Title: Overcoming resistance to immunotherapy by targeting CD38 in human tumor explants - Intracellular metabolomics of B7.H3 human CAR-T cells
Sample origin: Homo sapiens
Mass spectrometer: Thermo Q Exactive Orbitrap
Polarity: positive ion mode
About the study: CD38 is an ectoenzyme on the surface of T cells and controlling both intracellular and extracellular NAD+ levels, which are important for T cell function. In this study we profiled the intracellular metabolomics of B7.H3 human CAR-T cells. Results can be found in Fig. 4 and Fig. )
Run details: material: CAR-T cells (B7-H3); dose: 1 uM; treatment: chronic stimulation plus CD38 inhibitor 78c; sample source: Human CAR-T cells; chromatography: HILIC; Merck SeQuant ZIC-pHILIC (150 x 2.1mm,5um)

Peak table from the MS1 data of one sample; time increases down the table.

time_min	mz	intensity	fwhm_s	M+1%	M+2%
7.15	137.083	3.8e5	6	-	-
7.15	260.124	3.4e5	16	-	-
7.15	188.103	3.4e5	14	-	-
7.15	163.098	3.0e5	38	-	-
7.15	179.093	2.8e5	19	-	-
7.15	212.085	2.7e5	23	-	-
7.15	269.100	2.6e5	12	-	-
7.17	123.097	1.9e6	10	-	-
7.17	339.130	1.4e6	28	-	-
7.17	120.061	9.1e5	6	-	-
7.17	203.067	7.1e5	13	-	-
7.17	76.088	3.7e5	9	-	-
7.17	226.083	2.6e5	14	-	-
7.19	113.071	1.5e6	19	-	-
7.19	205.082	1.0e6	9	-	-
7.19	100.076	1.0e6	13	-	-
7.19	158.093	9.4e5	17	-	-
7.19	187.072	8.1e5	19	-	-
7.19	282.084	6.4e5	10	-	-
7.19	133.061	4.5e5	10	-	-
7.19	120.031	4.1e5	15	-	-
7.19	120.059	3.9e5	12	-	-
7.19	161.092	3.2e5	21	-	-
7.19	154.087	2.6e5	12	-	-
7.19	100.094	2.4e5	8	-	-
7.21	217.082	1.6e6	12	-	-
7.21	194.085	1.3e6	98	13	-
7.21	224.040	1.2e6	13	-	-
7.21	325.065	1.2e6	10	-	-
7.21	260.113	1.1e6	10	-	-
7.21	183.077	9.6e5	29	-	-
7.21	297.120	8.3e5	10	-	-
7.21	234.097	6.7e5	37	-	-
7.21	128.071	5.9e5	10	-	-
7.21	358.198	5.6e5	14	-	-
7.21	299.119	4.1e5	12	-	-
7.21	165.127	2.8e5	7	-	-
7.23	85.029	1.6e6	14	-	-
7.23	244.094	1.2e6	16	-	-
7.23	154.098	5.2e5	51	-	-
7.23	165.114	3.7e5	24	-	-
7.23	233.113	3.3e5	17	-	-
7.23	182.056	2.9e5	8	-	-
7.23	247.110	2.5e5	9	-	-
7.25	122.078	8.7e5	9	-	-
7.25	121.063	7.3e5	13	-	-
7.25	198.043	6.4e5	12	-	-
7.25	177.066	6.2e5	15	-	-
7.25	156.102	5.1e5	16	-	-
7.25	116.066	4.2e5	5	-	-
7.25	221.113	3.9e5	15	-	-
7.25	72.045	2.7e5	15	-	-
7.25	220.130	2.3e5	10	-	-
7.27	120.070	1.4e6	14	11	73
7.27	128.034	6.2e5	13	-	-
7.27	120.101	4.2e5	12	-	-
7.27	146.062	3.4e5	16	-	-
7.27	250.119	3.0e5	19	-	-
7.27	223.043	2.5e5	12	-	-
7.29	90.055	1.6e6	15	-	-
7.29	120.062	8.9e5	8	-	-
7.29	269.125	2.4e5	41	-	-
7.31	120.061	1.3e6	14	-	-
7.31	74.072	2.7e5	6	-	-
7.31	120.032	2.5e5	8	-	-
7.33	163.111	6.0e5	16	-	-
7.33	333.173	5.4e5	14	-	-
7.34	121.088	1.9e6	7	-	-
7.34	230.086	5.8e5	16	-	-
7.34	157.098	5.1e5	15	-	-
7.36	327.159	3.4e5	15	-	-
7.36	257.149	3.0e5	17	-	-
7.38	116.076	5.7e5	14	-	-
7.38	116.037	4.1e5	14	-	-
7.38	208.075	3.8e5	15	-	-
7.38	161.056	2.6e5	12	-	-
7.38	294.133	2.4e5	16	-	-
7.40	122.080	2.1e6	14	-	-
7.40	122.079	1.1e6	16	-	-
7.40	116.067	9.8e5	13	-	-
7.40	241.155	9.8e5	21	-	-
7.40	116.067	9.2e5	7	-	-
7.40	122.049	7.8e5	12	-	-
7.40	381.137	5.8e5	23	-	-
7.40	122.122	5.7e5	8	-	-
7.40	122.092	5.5e5	12	-	-
7.40	191.103	3.6e5	22	-	-
7.40	116.077	3.3e5	14	-	-
7.40	116.105	2.8e5	10	-	-
7.40	203.139	2.7e5	8	-	-
7.40	289.146	2.6e5	5	-	-
7.40	324.093	2.5e5	9	-	-
7.42	122.048	6.3e5	14	-	-
7.42	118.075	5.7e5	15	-	-
7.44	122.076	3.1e5	14	-	-
7.46	145.100	1.3e6	3	-	-
7.46	112.087	5.9e5	39	-	-
7.46	378.154	4.8e5	9	-	-
7.46	372.140	4.0e5	8	-	-
7.46	193.061	2.8e5	21	-	-
7.46	253.046	2.8e5	10	-	-
7.48	184.061	2.0e6	14	8	-
7.48	279.059	1.6e6	15	16	-
7.48	384.154	1.4e6	10	17	-
7.48	211.072	1.3e6	15	-	-
7.48	378.140	7.3e5	12	-	-
7.50	382.135	5.4e5	26	-	-
7.50	351.067	2.4e5	13	-	-
7.52	256.111	1.3e6	14	-	-
7.52	217.119	5.1e5	21	-	-
7.52	172.108	4.0e5	17	-	-
7.52	125.108	2.4e5	85	-	-
7.54	322.104	1.4e6	26	21	-
7.54	278.077	9.9e5	20	-	-
7.54	269.074	8.6e5	15	-	-
7.54	167.106	6.8e5	12	-	-
7.54	192.087	4.9e5	22	-	-
7.54	189.124	3.9e5	32	-	-
7.54	149.095	2.5e5	14	-	-
7.56	123.079	1.2e6	21	-	-
7.56	289.073	5.3e5	21	-	-
7.56	197.045	4.3e5	21	-	-
7.56	153.090	3.7e5	12	-	-
7.56	349.040	3.3e5	15	-	-
7.56	192.098	2.8e5	14	-	-
7.56	86.097	2.7e5	30	-	-
7.56	149.045	2.5e5	19	-	-
7.56	230.212	2.3e5	81	-	-
7.58	148.087	1.3e6	14	-	-
7.58	150.103	8.9e5	16	-	-
7.58	122.072	6.7e5	22	-	-
7.58	194.093	5.5e5	24	-	-
7.58	73.076	5.2e5	38	-	-
7.58	113.035	4.4e5	12	-	-
7.58	307.040	3.6e5	15	-	-
7.58	107.061	2.7e5	24	-	-
7.58	334.070	2.5e5	14	-	-
7.58	168.113	2.4e5	31	-	-
7.60	169.061	1.2e6	24	-	-
7.60	256.075	1.1e6	14	-	-
7.60	256.115	6.3e5	13	-	-
7.60	236.073	5.0e5	14	-	-
7.60	255.988	4.2e5	13	-	-
7.60	261.061	3.6e5	22	-	-
7.60	366.054	3.6e5	27	-	-
7.61	454.178	1.9e6	10	16	-
7.61	147.044	7.0e5	14	-	-
7.61	140.082	5.8e5	38	-	-
7.61	444.151	4.7e5	12	-	-
7.61	259.100	4.5e5	16	-	-
7.61	246.061	4.1e5	14	-	-
7.61	194.113	3.3e5	15	-	-
7.61	308.134	3.0e5	20	-	-
7.61	147.077	2.6e5	29	-	-
7.61	145.087	2.4e5	14	-	-
7.61	155.071	2.4e5	12	-	-
7.63	173.082	1.1e6	15	-	-
7.63	119.049	7.4e5	15	-	-
7.63	129.092	7.0e5	13	-	-
7.63	121.076	3.7e5	16	-	-
7.63	233.135	3.1e5	12	-	-
7.65	123.044	1.8e6	13	-	-
7.65	246.069	1.1e6	21	-	-
7.65	144.096	1.1e6	13	-	-
7.65	230.066	9.4e5	21	-	-
7.65	265.080	6.2e5	21	-	-
7.65	150.076	5.9e5	23	-	-
7.65	227.055	5.2e5	20	-	-
7.65	229.155	4.9e5	14	-	-
7.65	142.134	4.1e5	83	-	-
7.65	112.112	3.9e5	191	-	-
7.65	206.090	3.9e5	23	-	-
7.65	101.069	3.7e5	14	-	-
7.65	256.206	3.4e5	15	-	-
7.65	139.018	3.3e5	64	-	-
7.65	209.045	2.7e5	24	-	-
7.67	124.087	1.7e6	69	-	-
7.67	168.069	8.5e5	80	-	-
7.67	344.135	4.4e5	21	-	-
7.69	367.050	1.4e6	24	15	-
7.69	285.071	3.6e5	26	-	-
7.69	286.062	3.4e5	20	-	-
7.69	287.135	2.7e5	24	-	-
7.71	319.064	4.3e5	21	-	-
7.71	301.053	3.7e5	19	-	-
7.73	200.056	5.2e5	81	-	-
7.73	230.028	3.1e5	35	-	-
7.73	301.032	2.9e5	20	-	-
7.75	153.066	8.3e5	19	-	-
7.75	172.061	5.7e5	27	-	-
7.75	366.140	5.1e5	19	-	-
7.75	200.103	4.3e5	26	-	-
7.77	137.071	1.6e6	26	-	-
7.79	162.119	3.5e5	15	-	-
7.81	328.124	5.3e5	14	-	-
7.83	233.114	9.2e5	35	-	-
7.83	201.051	8.7e5	19	-	-
7.83	206.103	5.1e5	21	-	-
7.83	308.088	5.0e5	19	-	-
7.83	178.123	4.5e5	73	-	-
